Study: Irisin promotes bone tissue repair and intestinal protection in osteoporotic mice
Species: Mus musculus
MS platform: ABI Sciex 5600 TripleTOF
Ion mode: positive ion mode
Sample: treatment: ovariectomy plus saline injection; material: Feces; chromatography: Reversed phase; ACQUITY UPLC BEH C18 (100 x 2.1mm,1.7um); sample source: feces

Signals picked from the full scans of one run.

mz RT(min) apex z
241.0523 12.67 1.4e6 -
88.0512 12.67 1.1e6 -
221.5367 12.67 1.0e6 -
834.6006 12.67 9.2e5 -
91.0281 12.68 9.2e6 -
144.9824 12.68 8.7e6 -
82.0229 12.68 7.7e6 -
138.9955 12.68 6.6e6 -
104.0307 12.68 6.2e6 -
154.4859 12.68 4.8e6 -
328.9159 12.68 4.8e6 -
84.9603 12.68 4.8e6 -
102.5329 12.68 4.7e6 -
153.9937 12.68 4.5e6 -
276.0273 12.68 4.2e6 -
287.8892 12.68 4.0e6 -
111.0392 12.68 4.0e6 -
92.5228 12.68 3.9e6 -
170.9855 12.68 3.6e6 -
140.9619 12.68 3.5e6 -
97.9694 12.68 2.9e6 -
208.0400 12.68 2.7e6 -
112.9672 12.68 2.7e6 -
224.0122 12.68 2.5e6 -
220.5391 12.68 2.4e6 -
139.9635 12.68 2.4e6 -
83.5177 12.68 2.4e6 -
463.2602 12.68 2.4e6 2
154.0053 12.68 2.3e6 -
143.9971 12.68 2.1e6 -
219.5390 12.68 2.1e6 -
171.0060 12.68 1.9e6 -
82.0197 12.68 1.8e6 -
90.0059 12.68 1.8e6 -
205.0176 12.68 1.8e6 -
163.4913 12.68 1.7e6 -
160.9840 12.68 1.6e6 -
341.9246 12.68 1.6e6 -
174.9878 12.68 1.5e6 -
91.0251 12.68 1.4e6 -
432.7647 12.68 1.3e6 -
174.9994 12.68 1.3e6 -
129.9589 12.68 1.3e6 -
103.0376 12.68 1.3e6 -
129.9794 12.68 1.2e6 -
112.9788 12.68 1.0e6 -
114.5186 12.68 9.8e5 -
160.9901 12.68 9.3e5 -
130.5336 12.68 9.1e5 -
118.0473 12.68 8.8e5 -
88.5097 12.69 8.8e6 -
90.0090 12.69 7.2e6 -
77.9994 12.69 6.5e6 -
99.0129 12.69 4.0e6 -
110.5191 12.69 3.6e6 -
130.5219 12.69 3.3e6 -
420.7645 12.69 2.7e6 1
154.9673 12.69 2.7e6 -
90.0076 12.69 2.6e6 -
178.9912 12.69 2.2e6 -
471.2466 12.69 1.9e6 2
99.0111 12.69 1.9e6 -
224.9885 12.69 1.6e6 -
196.0172 12.69 1.5e6 -
472.2479 12.69 1.2e6 2
627.5358 12.69 1.1e6 -
102.0380 12.69 9.2e5 -
195.9940 12.71 8.8e6 -
165.9833 12.71 6.3e6 -
116.5245 12.71 3.3e6 -
108.0233 12.71 3.0e6 -
119.0140 12.71 2.2e6 -
193.0068 12.71 1.3e6 -
130.4921 12.71 9.3e5 -
125.9645 12.72 1.2e6 -
166.9548 12.72 1.0e6 -
140.9515 12.73 1.9e6 -
200.9728 12.73 1.2e6 -
196.9938 12.73 9.2e5 -
110.0252 12.74 1.7e6 -
155.9910 12.76 1.7e6 -
110.0244 12.76 1.6e6 -
247.9439 12.76 1.1e6 -
111.9688 12.77 3.0e6 -
114.9645 12.77 1.0e6 -
147.9708 12.78 4.1e6 -
115.0159 12.78 3.2e6 -
249.9394 12.78 2.2e6 -
239.1495 12.78 1.0e6 -
110.0173 12.78 1.0e6 -
173.0306 12.79 7.8e6 1
152.9952 12.79 5.1e6 -
93.5044 12.79 4.4e6 -
147.0312 12.79 3.9e6 -
94.5029 12.79 2.6e6 -
197.9930 12.79 1.2e6 -
199.0300 12.79 1.0e6 -
346.0100 12.79 9.1e5 -
213.9834 12.82 4.6e6 -
131.9301 12.82 2.5e6 -
170.9614 12.82 1.7e6 -
215.9799 12.82 1.6e6 -
176.9532 12.82 8.8e5 -
189.9595 12.83 9.7e5 -
282.9111 12.85 6.9e6 1
199.9759 12.85 3.9e6 -
184.0034 12.85 2.2e6 -
180.9510 12.85 2.1e6 -
241.8844 12.85 2.0e6 -
182.9481 12.85 1.9e6 -
201.9762 12.85 1.5e6 -
266.9387 12.85 1.0e6 -
116.0153 12.86 2.0e6 -
162.9847 12.86 9.2e5 -
233.9672 12.86 9.2e5 -
171.0349 12.87 1.0e6 -
172.9970 12.87 9.3e5 -
169.9778 12.91 9.4e6 -
102.5096 12.91 5.7e6 -
235.0007 12.91 5.1e6 -
250.9731 12.91 1.7e6 -
276.0274 12.91 1.3e6 -
190.9798 12.92 6.2e6 1
104.5074 12.92 2.3e6 -
121.9583 12.92 1.1e6 -
103.5080 12.94 3.2e6 -
194.9756 12.94 2.4e6 -
149.9532 12.95 2.9e6 -
146.0388 12.95 1.2e6 -
95.5022 12.96 1.8e6 -
111.9848 12.98 1.5e6 -
153.9488 12.99 1.1e6 -
104.0092 13.00 1.7e6 -
151.9500 13.00 1.6e6 -
169.9980 13.02 1.8e6 -
129.0549 13.26 2.0e6 -
110.5221 13.31 2.1e6 -
129.0548 13.40 2.1e6 -
99.0777 13.69 9.9e5 -
